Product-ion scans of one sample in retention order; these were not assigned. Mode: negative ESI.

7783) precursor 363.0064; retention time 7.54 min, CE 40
99.9248 64
114.9876 192
130.9823 492
158.9775 999
218.1576 695
226.9665 362
262.8332 67
302.9883 184
322.9924 196

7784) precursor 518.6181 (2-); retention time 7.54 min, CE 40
78.9578 426
83.1222 218
110.9741 257
112.9844 664
134.0456 999
140.5905 200
152.9942 266
248.0968 231
253.2172 348
267.2328 322
280.6912 219
303.4502 405
450.2648 310
498.9933 239
518.6176 321
528.6409 231
632.9083 249
638.9068 231

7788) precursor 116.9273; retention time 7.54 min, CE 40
99.9246 188
100.9247 29
116.9277 999

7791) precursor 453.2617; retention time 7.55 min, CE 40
78.9579 37
110.9840 23
112.9843 999
167.0112 21
180.9722 166
185.0214 21
248.9601 331
267.1965 28
285.2431 787
286.2476 28
316.9480 43
453.2621 245

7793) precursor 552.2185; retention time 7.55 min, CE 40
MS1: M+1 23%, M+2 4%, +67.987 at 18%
78.9578 999
96.9684 84
220.9260 61
484.2307 464

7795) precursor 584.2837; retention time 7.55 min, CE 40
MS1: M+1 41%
78.9578 203
121.9995 57
140.0107 32
146.9596 44
152.9949 223
174.9551 76
196.0381 65
196.8932 39
214.0472 35
218.2010 295
225.1855 999
242.9431 34
268.0603 34
297.7529 28
354.7144 23
422.2311 307
584.2844 326

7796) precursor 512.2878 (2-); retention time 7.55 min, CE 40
78.9578 196
104.9531 39
126.5570 34
152.9947 432
187.8722 37
196.0384 35
203.0215 42
218.8754 313
267.2015 68
267.2331 999
268.2358 50
323.4265 49
343.3329 41
512.2893 513
603.3447 67
757.3436 92
920.6043 38
949.8790 39

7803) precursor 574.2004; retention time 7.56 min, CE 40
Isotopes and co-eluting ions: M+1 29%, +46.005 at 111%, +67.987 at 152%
58.0287 69
77.8984 36
78.9577 454
96.9685 89
118.9504 43
152.9945 44
160.9606 57
173.7853 28
186.9381 999
219.0086 216
228.9492 75
258.9614 48
367.2216 30
517.5786 31

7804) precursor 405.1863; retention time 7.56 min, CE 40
112.9842 342
132.9777 157
200.8801 310
218.0490 162
218.0741 999
240.9880 184
260.9959 187
268.8676 269
269.2120 461
281.0006 151
324.9902 142
337.1990 419
364.9847 264
384.9889 168

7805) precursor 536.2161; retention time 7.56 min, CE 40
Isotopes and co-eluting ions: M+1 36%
78.0756 60
78.9577 109
100.9322 217
115.9193 999
116.9272 91
130.9432 508
186.9527 71

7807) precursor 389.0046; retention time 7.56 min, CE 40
94.0535 631
116.9275 758
119.1493 493
138.8900 549
206.8975 660
216.9882 999
274.8850 643
280.9861 649
328.9852 787
348.9945 880

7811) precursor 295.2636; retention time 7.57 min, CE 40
70.9975 10
86.9925 15
102.9872 14
114.9875 34
130.9824 111
131.9826 14
158.9776 192
159.9787 32
178.9914 13
206.9863 15
214.9919 12
226.9641 32
226.9890 12
230.9861 11
254.9846 27
266.9863 16
274.9903 20
295.2637 999

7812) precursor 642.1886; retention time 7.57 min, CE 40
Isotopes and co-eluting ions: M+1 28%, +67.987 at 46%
58.0288 55
78.9578 739
160.9606 110
178.9933 46
186.9380 985
226.9312 97
228.9492 99
229.8740 42
254.9261 999
254.9504 33
281.8936 46
296.9372 134
387.0824 47
415.0970 47
442.8376 48
476.1388 59

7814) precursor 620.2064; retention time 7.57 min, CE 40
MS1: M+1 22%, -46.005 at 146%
71.0738 92
78.9577 999
152.9943 210
186.9378 883
258.9603 123
302.3095 97
339.0248 106

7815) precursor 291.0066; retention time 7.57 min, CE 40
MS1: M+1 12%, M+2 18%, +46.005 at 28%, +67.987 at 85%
94.0230 255
112.9839 647
116.9945 364
152.9953 291
154.9725 302
166.9911 448
181.8790 263
186.9977 999
202.9918 484
204.9885 594
207.0040 733
249.9299 253
250.9916 377
270.9772 327
271.0017 371
289.1773 276

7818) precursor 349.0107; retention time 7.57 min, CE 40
96.9584 243
115.9196 240
118.9426 235
128.9957 230
152.1756 220
288.9915 344
308.9956 294
328.9871 999

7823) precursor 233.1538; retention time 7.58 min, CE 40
51.9368 32
116.9940 83
136.9310 213
144.9899 35
164.9263 255
173.0011 35
192.9908 51
204.9889 76
219.0148 170
219.0417 137
223.0697 36
233.1541 999

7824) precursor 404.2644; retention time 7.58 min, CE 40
100.0390 999
116.9192 90
119.0795 95
172.0356 97
175.2255 99
183.1741 137
200.8802 149
218.7556 730
260.9919 120
268.2369 124
268.8691 164
284.2227 397
376.8474 115

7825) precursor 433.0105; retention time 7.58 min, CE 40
63.0928 508
158.9537 515
240.9881 651
284.9752 746
372.9867 679
412.9960 999

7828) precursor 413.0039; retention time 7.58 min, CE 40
109.9890 102
138.1448 112
218.9296 999
220.1668 109
229.8529 140
240.9888 114
280.9975 117
352.9841 197
372.9891 154

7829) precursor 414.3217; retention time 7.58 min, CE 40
114.9676 734
126.7753 714
207.3019 691
229.1987 722
303.4318 950
303.4643 999

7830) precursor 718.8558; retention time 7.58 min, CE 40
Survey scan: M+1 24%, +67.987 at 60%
78.9572 107
146.9599 316
174.9552 999
184.9530 100
224.8509 122
224.8731 146
242.9433 218
250.7973 94
296.9694 94
310.9300 286
378.9186 301
423.8575 151
444.1875 98
474.5714 107
605.9528 112

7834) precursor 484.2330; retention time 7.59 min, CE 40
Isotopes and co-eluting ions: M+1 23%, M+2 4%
78.9581 999
96.9684 75
484.2317 408

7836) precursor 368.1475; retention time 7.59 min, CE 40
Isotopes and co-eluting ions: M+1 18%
78.9578 60
164.9263 59
171.1018 999
172.1055 23
174.9557 24
196.0365 24
214.0483 23
219.2199 95
219.2459 44
300.2542 29
323.1255 21
328.9822 27
368.1480 191

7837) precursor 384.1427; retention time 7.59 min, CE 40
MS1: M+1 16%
78.9578 38
97.0645 34
112.9844 999
125.0961 368
180.9723 137
187.0968 363
219.7544 31
248.9595 111
384.1431 340

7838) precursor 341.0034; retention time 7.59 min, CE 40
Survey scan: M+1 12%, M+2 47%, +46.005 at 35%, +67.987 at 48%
96.9523 193
96.9588 761
130.0899 181
157.0180 206
199.0068 598
216.9893 692
219.1421 577
219.1687 999
236.9962 421
252.9914 428
254.9872 274
272.9952 224
280.9841 300
300.9905 776
320.9953 555

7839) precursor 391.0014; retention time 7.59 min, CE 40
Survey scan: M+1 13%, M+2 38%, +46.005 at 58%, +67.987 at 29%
51.9744 230
174.9549 211
216.9890 312
221.0625 999
266.9869 643
268.9437 299
275.7999 200
286.9938 423
302.9866 246
322.3869 193
330.9824 240
350.9880 308
370.9945 358

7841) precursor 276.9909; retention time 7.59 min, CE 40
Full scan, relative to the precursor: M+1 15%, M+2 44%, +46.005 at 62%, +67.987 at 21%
96.9097 175
188.9966 186
192.9887 999
205.1599 383
209.0034 262
216.9897 618
224.8530 229
224.8749 231
228.9888 423
233.1539 189
256.9804 333
265.9917 160

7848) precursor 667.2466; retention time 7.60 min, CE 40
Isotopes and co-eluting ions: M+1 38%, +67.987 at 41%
78.9578 275
94.1050 128
110.9840 159
112.9845 506
167.0111 162
199.1699 521
219.1089 810
235.0009 142
295.2646 999
396.0891 133
396.2163 292
463.2847 614
464.2047 286
491.5455 140
509.7478 137
531.2722 211

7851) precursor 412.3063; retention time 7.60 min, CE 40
103.1410 172
206.1866 170
218.8223 507
218.8494 999
239.8522 182

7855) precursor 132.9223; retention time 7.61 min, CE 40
100.9324 64
115.9196 999
116.9196 94
117.9173 56
132.9223 118

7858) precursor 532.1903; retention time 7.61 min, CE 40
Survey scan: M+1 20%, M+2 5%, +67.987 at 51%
78.9578 148
110.9840 26
112.9842 36
140.0104 55
152.9945 27
196.0370 129
199.1697 999
217.7802 156
267.2318 59
295.2654 78
296.2673 277
396.2153 626
396.2753 26
464.2033 207
464.2857 251

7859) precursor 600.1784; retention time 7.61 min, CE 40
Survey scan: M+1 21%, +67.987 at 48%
78.9578 166
112.9845 149
140.0104 44
141.8243 22
152.9947 27
196.0370 135
199.1698 999
219.7590 139
267.2344 37
295.2617 27
296.2677 77
396.2151 609
397.2167 29
464.2041 273
464.2812 51
579.8312 32

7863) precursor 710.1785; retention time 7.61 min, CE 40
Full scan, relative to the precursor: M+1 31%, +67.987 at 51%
60.0803 166
78.9579 706
163.7953 141
164.0387 169
166.8254 163
186.9378 999
213.2709 161
224.8603 195
254.9267 835
267.1482 165
296.9368 211
479.9934 182
503.6897 184
697.2852 161

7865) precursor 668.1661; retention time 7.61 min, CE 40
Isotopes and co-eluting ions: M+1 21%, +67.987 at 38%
78.9579 179
112.9845 385
173.0867 48
177.9901 54
193.9067 52
196.0381 134
199.1698 999
220.9319 244
295.2631 77
296.2686 66
308.0830 51
396.2148 318
397.4337 69
464.2024 405
522.8175 56

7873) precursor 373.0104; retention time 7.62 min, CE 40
50.9241 338
82.9900 299
140.9004 275
146.9604 419
162.8310 260
174.9550 999
208.9766 339
225.0062 373
228.9891 809
248.9964 695
264.9871 375
266.9852 287
269.0025 369
304.9132 621
312.9915 479
332.9964 857
352.9868 624
357.0138 686

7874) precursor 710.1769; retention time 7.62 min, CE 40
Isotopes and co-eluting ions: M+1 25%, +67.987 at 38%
78.9578 503
152.9950 190
186.9377 999
203.8203 190
224.8539 250
224.8750 265
254.9271 805
359.9478 244
425.9566 183
479.9893 242

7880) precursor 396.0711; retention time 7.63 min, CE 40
78.9578 111
140.0107 41
196.0373 84
199.1699 999
218.2336 22

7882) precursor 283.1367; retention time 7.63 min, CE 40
92.9947 42
100.0394 151
156.9911 36
176.9949 29
183.0111 449
194.9872 65
195.0061 40
214.9917 50
216.9890 98
222.9803 49
234.9995 47
262.9945 97
283.1372 999

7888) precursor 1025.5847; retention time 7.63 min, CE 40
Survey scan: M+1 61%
71.9530 38
78.9577 590
96.9682 77
115.9195 45
152.9946 999
179.9074 38
267.2331 464
397.2386 43
560.2983 279
1025.5878 220

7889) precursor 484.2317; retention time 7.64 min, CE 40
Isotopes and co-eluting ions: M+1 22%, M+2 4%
78.9580 999
96.9683 72
484.2313 484

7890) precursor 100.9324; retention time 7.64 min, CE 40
68.9969 8
85.9997 52
100.9322 999

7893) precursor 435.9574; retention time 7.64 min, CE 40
78.9578 66
110.9840 47
167.0101 51
185.0208 32
267.1982 46
267.2327 999
268.2360 153
311.9743 33
435.9587 22

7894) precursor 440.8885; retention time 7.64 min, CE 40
59.0126 838
78.9577 272
140.0108 121
146.9595 33
152.9941 22
174.9545 52
196.0373 220
214.0480 125
218.1419 143
243.1960 999
244.1992 98
304.9125 46

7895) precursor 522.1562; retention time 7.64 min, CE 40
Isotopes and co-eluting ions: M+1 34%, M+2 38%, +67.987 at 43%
78.9578 999
86.9311 110
99.9247 137
107.8730 117
112.9845 651
113.9046 111
136.0258 112
152.9949 489
179.8912 168
196.8949 143
199.1700 330
199.2533 111
225.1859 265
248.9603 132
285.2419 109
454.1758 186
486.1320 117
522.1553 469

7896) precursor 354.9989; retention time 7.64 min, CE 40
59.0126 309
72.9918 350
75.0077 481
78.9581 376
96.9587 397
152.9947 293
190.9918 306
210.9993 416
218.2446 322
224.8527 369
224.8762 358
239.2277 281
255.2382 288
314.9884 882
334.9908 569
354.9947 999

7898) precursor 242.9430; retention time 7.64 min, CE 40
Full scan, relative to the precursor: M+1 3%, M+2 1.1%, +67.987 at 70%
118.9650 183
146.9601 728
160.9755 29
174.9552 999

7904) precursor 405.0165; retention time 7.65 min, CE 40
50.0360 327
109.1236 289
112.9843 406
153.1603 299
172.8846 597
200.8803 999
238.2819 281
240.9899 760
250.8292 281
260.9954 343
261.2508 284
268.8675 527
269.7733 274
281.0037 330
304.9881 355
344.9930 292
364.9997 337
384.9961 410

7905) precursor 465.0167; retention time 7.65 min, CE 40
78.9578 249
110.9838 119
167.0099 96
185.0215 39
196.0363 51
199.1695 330
200.1730 154
218.7601 36
218.7863 113
267.2328 224
268.2362 68
279.2321 47
295.2636 262
296.2670 999
297.2408 478
297.2724 99
396.2165 129
397.2181 171

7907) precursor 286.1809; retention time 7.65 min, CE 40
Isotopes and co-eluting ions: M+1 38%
55.9166 40
78.9579 224
115.9186 48
154.9909 38
173.0480 170
183.9135 45
209.1234 37
216.9870 43
224.8529 66
266.9842 225
273.7417 40
286.1809 999

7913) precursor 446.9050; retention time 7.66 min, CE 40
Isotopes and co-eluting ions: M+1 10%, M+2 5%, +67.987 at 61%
54.9739 31
95.0999 24
105.0339 25
114.8567 31
118.9643 37
146.9601 506
172.9893 27
174.9552 999
242.9430 428
310.9284 79
326.9901 26

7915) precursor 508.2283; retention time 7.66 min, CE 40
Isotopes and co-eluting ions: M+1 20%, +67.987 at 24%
59.0126 820
78.9579 400
140.0099 91
174.9552 147
180.9923 67
184.1272 70
196.0365 153
214.0474 92
243.1958 437
251.2013 89
284.9722 168
285.9723 154
440.2411 999

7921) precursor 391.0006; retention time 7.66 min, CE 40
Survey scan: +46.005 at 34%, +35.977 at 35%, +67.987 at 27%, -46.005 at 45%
83.0714 424
83.9497 394
216.9873 429
222.8374 457
266.9863 999
286.9919 560
301.0245 545
302.9868 558
322.9002 437
330.9805 752
350.9892 881
370.9923 557

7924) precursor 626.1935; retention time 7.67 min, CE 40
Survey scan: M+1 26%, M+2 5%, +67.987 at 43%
78.9577 53
112.9844 124
196.0371 29
214.0471 27
225.1855 999
226.1880 33
422.2308 496
490.2186 216

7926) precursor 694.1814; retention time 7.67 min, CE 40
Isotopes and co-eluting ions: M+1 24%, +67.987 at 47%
78.9579 53
112.9844 294
180.9723 37
196.0371 34
214.0481 28
225.1599 42
225.1643 20
225.1853 999
422.2313 334
490.2180 369
558.2010 38
635.3436 21

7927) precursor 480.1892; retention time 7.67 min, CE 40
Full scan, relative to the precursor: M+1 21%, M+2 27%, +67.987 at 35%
78.9577 118
140.0114 21
152.9947 180
196.0374 27
214.0471 24
225.1595 36
225.1853 999
226.1883 21
283.1438 29
283.2285 86
379.1909 33
422.2310 322
480.1876 245

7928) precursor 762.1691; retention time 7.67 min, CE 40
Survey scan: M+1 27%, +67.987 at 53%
78.9579 39
112.9843 386
172.9222 34
180.9726 39
213.2504 39
225.1854 999
248.9585 76
412.1529 33
422.2308 232
449.9373 44
490.2182 359
560.8528 39

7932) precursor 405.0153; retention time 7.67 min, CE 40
63.0845 126
112.9849 136
117.9261 110
172.8845 159
200.8805 347
219.1044 999
240.9891 280
268.8686 231
281.0022 135
357.3949 143
364.9869 266
384.9953 168

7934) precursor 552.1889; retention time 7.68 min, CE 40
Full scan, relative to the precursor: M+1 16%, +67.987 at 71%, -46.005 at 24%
78.9578 999
96.9683 44
122.0006 39
140.0116 30
164.9261 186
196.0373 208
223.9641 29
225.1848 35
279.9068 26
297.9993 222
345.1147 138
460.1845 28
484.2307 310
506.1830 374

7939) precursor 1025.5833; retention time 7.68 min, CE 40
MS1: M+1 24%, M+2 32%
78.9578 873
96.9686 81
113.9738 35
152.9947 999
160.8512 39
171.0042 44
196.0382 52
225.1850 40
267.2329 606
286.9250 40
350.8667 40
560.2997 311
575.3409 53
666.8869 43
745.8793 46
1025.5913 275

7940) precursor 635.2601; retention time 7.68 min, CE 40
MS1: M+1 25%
78.0681 70
78.9578 999
117.0851 81
152.9943 740
158.9779 118
171.0051 421
173.0325 81
224.8690 175
224.8937 93
257.0742 77
292.7881 88
305.8424 95
407.2170 155
531.0586 87
635.2641 374

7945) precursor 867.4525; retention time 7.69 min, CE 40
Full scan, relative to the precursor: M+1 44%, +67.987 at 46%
78.9577 63
214.0482 28
218.8430 21
218.8644 25
225.1854 999
226.1884 24
422.2309 505
867.4492 56

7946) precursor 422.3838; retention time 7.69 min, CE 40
78.9578 36
214.0479 25
225.1859 999
226.1882 44

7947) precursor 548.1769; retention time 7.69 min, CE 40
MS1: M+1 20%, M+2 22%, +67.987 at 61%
78.9579 124
102.9557 86
217.8661 196
217.8929 413
225.1856 999
401.6701 56
422.2326 169
480.1898 557

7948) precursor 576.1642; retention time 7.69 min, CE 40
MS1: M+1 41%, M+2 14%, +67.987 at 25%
78.9578 62
100.9324 304
115.9194 999
130.9430 785
152.9945 60
218.8009 89
218.8273 125
225.1849 54
267.2331 46
279.9680 67

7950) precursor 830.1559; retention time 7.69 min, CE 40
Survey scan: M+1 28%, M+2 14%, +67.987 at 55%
61.9531 60
78.9580 96
112.9843 764
167.1446 52
180.9718 131
225.1852 999
248.9601 255
291.8300 55
337.1817 59
422.2316 178
490.2188 428
558.2065 115
626.1888 96
694.7639 67
820.0571 63

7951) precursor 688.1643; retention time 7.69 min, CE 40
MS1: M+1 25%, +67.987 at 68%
78.9577 999
97.9676 167
118.9653 233
140.0105 184
146.9602 609
164.9260 594
174.9551 546
196.0372 682
224.8508 235
224.8729 261
236.9473 302
253.2184 220
304.9356 322
345.1141 290
506.1826 658
574.1736 739

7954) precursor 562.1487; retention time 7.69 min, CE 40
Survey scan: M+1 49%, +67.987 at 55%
78.9578 28
99.9244 41
112.9842 26
116.9272 999
117.9280 28
221.8872 41
221.9130 69
479.4896 21
541.7216 24

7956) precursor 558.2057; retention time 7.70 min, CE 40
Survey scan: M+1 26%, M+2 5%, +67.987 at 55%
78.9577 52
112.9844 24
196.0370 20
225.1855 999
226.1894 27
422.2310 492
490.2173 142

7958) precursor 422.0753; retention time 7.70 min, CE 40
78.9578 32
214.0481 21
225.1857 999

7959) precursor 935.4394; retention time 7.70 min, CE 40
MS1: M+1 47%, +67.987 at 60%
78.9577 50
140.0102 23
225.1595 25
225.1853 999
226.1882 32
422.2309 383
423.2336 21
490.2172 60
867.4573 52

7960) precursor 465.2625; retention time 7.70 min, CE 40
78.9580 212
90.9321 65
110.9838 128
130.9429 64
167.0099 70
218.8634 100
218.8888 315
267.2332 81
268.2356 225
269.2121 86
279.2336 69
284.9742 62
295.2645 147
296.2677 165
297.2405 999
297.2711 187
397.2213 60
465.2691 596

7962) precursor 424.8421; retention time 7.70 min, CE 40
78.9578 90
140.0107 24
214.0479 26
225.1855 853
226.1890 724
227.1914 999
228.1928 54

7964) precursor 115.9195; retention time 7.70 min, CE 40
99.9245 323
100.9248 15
115.9196 999

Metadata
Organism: Edwardsiella tarda
Acquired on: Agilent 6470A
Material: Bacterial cells
Strain: ATCC 15947
Medium: M9 minimal medium
Treatment: control (no arginine)
Time: 5 h
Sample: sample source: Wild-type
Study: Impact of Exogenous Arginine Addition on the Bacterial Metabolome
